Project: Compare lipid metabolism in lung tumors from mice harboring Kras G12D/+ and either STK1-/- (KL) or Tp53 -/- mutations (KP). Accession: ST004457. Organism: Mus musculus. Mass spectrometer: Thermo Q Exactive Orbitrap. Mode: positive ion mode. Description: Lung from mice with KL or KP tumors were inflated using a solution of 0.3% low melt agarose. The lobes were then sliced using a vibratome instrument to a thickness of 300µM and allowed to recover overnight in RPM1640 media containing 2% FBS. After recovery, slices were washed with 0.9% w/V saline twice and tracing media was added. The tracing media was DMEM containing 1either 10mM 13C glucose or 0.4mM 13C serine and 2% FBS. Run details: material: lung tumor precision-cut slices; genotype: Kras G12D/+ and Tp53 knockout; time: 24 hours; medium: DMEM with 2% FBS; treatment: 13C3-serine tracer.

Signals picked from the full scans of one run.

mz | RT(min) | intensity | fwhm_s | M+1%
672.592 | 14.62 | 4.7e6 | 6 | 48
994.768 | 14.62 | 3.7e6 | 13 | 39
631.566 | 14.62 | 3.4e6 | 10 | -
977.756 | 14.62 | 7.1e5 | 28 | -
677.547 | 14.62 | 6.3e5 | 6 | -
826.634 | 14.63 | 6.3e5 | 12 | 63
754.691 | 14.63 | 5.3e5 | 15 | -
919.748 | 14.64 | 4.0e6 | 29 | -
917.742 | 14.64 | 2.6e6 | 29 | 38
703.574 | 14.64 | 1.3e6 | 2 | -
806.569 | 14.64 | 9.2e5 | 7 | -
787.604 | 14.64 | 7.1e5 | 5 | -
931.772 | 14.64 | 6.9e5 | 26 | -
956.807 | 14.64 | 6.5e5 | 21 | -
847.677 | 14.64 | 5.9e5 | 17 | -
888.801 | 14.65 | 6.7e5 | 20 | 54
771.684 | 14.66 | 4.9e6 | 18 | -
920.752 | 14.66 | 3.7e6 | 18 | 46
667.606 | 14.66 | 1.1e6 | 11 | -
923.765 | 14.66 | 7.4e5 | 10 | -
775.636 | 14.66 | 5.0e5 | 14 | -
892.677 | 14.67 | 6.5e5 | 8 | 53
644.634 | 14.68 | 2.7e6 | 7 | 49
832.678 | 14.68 | 5.9e5 | 6 | -
920.710 | 14.69 | 3.4e6 | 11 | 56
662.644 | 14.69 | 3.4e6 | 7 | 52
666.603 | 14.69 | 2.1e6 | 12 | -
1414.975 | 14.70 | 1.3e6 | 9 | -
1419.931 | 14.70 | 5.7e5 | 8 | -
1397.948 | 14.71 | 9.3e5 | 10 | 93
816.649 | 14.71 | 5.3e5 | 10 | -
704.581 | 14.72 | 1.3e6 | 7 | -
905.778 | 14.72 | 6.4e5 | 14 | -
834.735 | 14.73 | 8.2e5 | 10 | -
896.711 | 14.74 | 3.3e6 | 10 | 58
1415.978 | 14.74 | 1.4e6 | 8 | 36
919.714 | 14.74 | 5.7e5 | 12 | -
1420.933 | 14.74 | 5.4e5 | 7 | -
836.543 | 14.75 | 7.3e5 | 19 | -
705.585 | 14.75 | 5.4e5 | 5 | -
721.668 | 14.76 | 1.3e6 | 21 | 30
825.737 | 14.76 | 9.8e5 | 7 | -
904.776 | 14.76 | 8.6e5 | 16 | -
835.739 | 14.76 | 7.2e5 | 10 | -
862.734 | 14.76 | 5.8e5 | 21 | -
839.752 | 14.76 | 5.5e5 | 11 | -
674.608 | 14.76 | 5.5e5 | 9 | -
917.826 | 14.76 | 5.2e5 | 18 | -
907.793 | 14.77 | 2.2e6 | 26 | -
1503.407 | 14.77 | 1.0e6 | 13 | -
878.728 | 14.77 | 8.6e5 | 21 | -
648.592 | 14.78 | 2.7e6 | 6 | 49
1684.532 | 14.78 | 6.5e5 | 16 | -
951.740 | 14.78 | 5.2e5 | 16 | -
940.738 | 14.78 | 4.8e6 | 10 | 68
720.665 | 14.78 | 2.2e6 | 24 | -
956.843 | 14.78 | 1.2e6 | 24 | 82
865.779 | 14.78 | 1.1e6 | 13 | -
608.569 | 14.78 | 8.5e5 | 10 | -
838.749 | 14.78 | 5.3e5 | 10 | -
854.771 | 14.78 | 5.2e5 | 5 | -
948.704 | 14.78 | 5.1e5 | 9 | -
906.790 | 14.79 | 3.7e6 | 24 | -
890.723 | 14.79 | 1.5e6 | 10 | 54
875.779 | 14.79 | 1.5e6 | 19 | -
827.743 | 14.79 | 1.3e6 | 12 | 56
1498.409 | 14.79 | 1.3e6 | 15 | -
833.732 | 14.79 | 1.3e6 | 11 | -
836.770 | 14.79 | 1.0e6 | 10 | -
824.673 | 14.79 | 9.4e5 | 10 | 62
821.664 | 14.79 | 7.2e5 | 12 | -
830.754 | 14.79 | 5.8e5 | 10 | -
958.822 | 14.79 | 5.7e5 | 17 | -
947.766 | 14.79 | 5.6e5 | 16 | -
676.659 | 14.80 | 4.2e6 | 6 | -
624.592 | 14.80 | 3.4e6 | 7 | 49
952.829 | 14.80 | 3.1e6 | 50 | -
831.756 | 14.80 | 7.8e5 | 10 | -
677.663 | 14.81 | 3.2e6 | 7 | -
678.665 | 14.81 | 2.5e6 | 6 | 39
607.566 | 14.81 | 1.5e6 | 18 | -
589.555 | 14.81 | 1.1e6 | 8 | -
1628.478 | 14.82 | 4.9e6 | 14 | 63
1499.410 | 14.82 | 2.0e6 | 15 | 115
1634.436 | 14.82 | 1.5e6 | 14 | 42
660.665 | 14.82 | 1.3e6 | 6 | 44
826.740 | 14.82 | 1.1e6 | 12 | -
825.736 | 14.82 | 1.0e6 | 5 | -
829.749 | 14.82 | 8.4e5 | 13 | -
858.693 | 14.82 | 7.7e5 | 13 | -
878.684 | 14.82 | 5.2e5 | 9 | -
852.743 | 14.83 | 4.7e6 | 15 | 61
858.781 | 14.83 | 3.5e6 | 19 | -
1632.431 | 14.83 | 2.1e6 | 13 | -
866.780 | 14.83 | 1.4e6 | 7 | -
879.768 | 14.83 | 8.5e5 | 7 | -
811.794 | 14.83 | 6.3e5 | 17 | -
895.815 | 14.83 | 5.2e5 | 15 | -
984.274 | 14.83 | 5.1e5 | 6 | -
826.766 | 14.84 | 3.2e6 | 18 | -
